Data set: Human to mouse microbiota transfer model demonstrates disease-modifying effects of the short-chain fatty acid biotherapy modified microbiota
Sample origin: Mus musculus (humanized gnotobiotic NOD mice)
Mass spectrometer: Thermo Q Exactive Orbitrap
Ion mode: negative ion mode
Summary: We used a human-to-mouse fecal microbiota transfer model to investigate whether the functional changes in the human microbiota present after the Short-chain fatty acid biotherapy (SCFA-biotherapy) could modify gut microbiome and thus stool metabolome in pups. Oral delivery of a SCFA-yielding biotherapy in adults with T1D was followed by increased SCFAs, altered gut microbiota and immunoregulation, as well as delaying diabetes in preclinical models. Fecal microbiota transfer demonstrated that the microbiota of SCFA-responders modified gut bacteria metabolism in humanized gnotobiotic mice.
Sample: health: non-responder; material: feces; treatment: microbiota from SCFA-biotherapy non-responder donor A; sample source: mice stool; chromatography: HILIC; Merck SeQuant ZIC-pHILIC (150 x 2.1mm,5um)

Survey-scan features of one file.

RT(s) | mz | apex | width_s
307 | 305.106 | 6.5e5 | 25
307 | 307.143 | 5.2e5 | 23
307 | 329.104 | 4.9e5 | 42
307 | 199.134 | 4.5e5 | 9
307 | 581.279 | 4.3e5 | 9
307 | 215.092 | 4.1e5 | 10
307 | 380.135 | 3.9e5 | 17
307 | 317.068 | 3.8e5 | 11
307 | 167.071 | 3.7e5 | 6
308 | 365.136 | 1.1e6 | 18
308 | 239.093 | 4.9e5 | 33
308 | 490.362 | 4.9e5 | 22
308 | 475.307 | 4.4e5 | 13
308 | 187.097 | 3.8e5 | 23
309 | 459.375 | 8.6e5 | 33
309 | 424.247 | 7.6e5 | 10
309 | 277.072 | 7.4e5 | 26
309 | 511.124 | 7.4e5 | 14
309 | 222.077 | 6.1e5 | 31
309 | 298.116 | 5.8e5 | 21
309 | 304.069 | 5.7e5 | 35
309 | 385.092 | 4.6e5 | 13
309 | 393.287 | 4.4e5 | 13
309 | 285.111 | 4.4e5 | 30
309 | 250.108 | 3.6e5 | 12
310 | 200.093 | 1.0e6 | 55
310 | 360.109 | 7.2e5 | 35
310 | 607.412 | 7.2e5 | 13
310 | 472.351 | 7.1e5 | 13
310 | 449.109 | 6.4e5 | 16
310 | 363.109 | 5.9e5 | 31
310 | 263.058 | 5.8e5 | 18
310 | 291.087 | 5.5e5 | 15
310 | 455.352 | 4.9e5 | 14
310 | 335.078 | 4.7e5 | 35
310 | 621.266 | 4.6e5 | 9
311 | 347.078 | 1.0e6 | 26
311 | 362.124 | 7.2e5 | 12
311 | 219.175 | 6.1e5 | 12
311 | 235.062 | 6.0e5 | 60
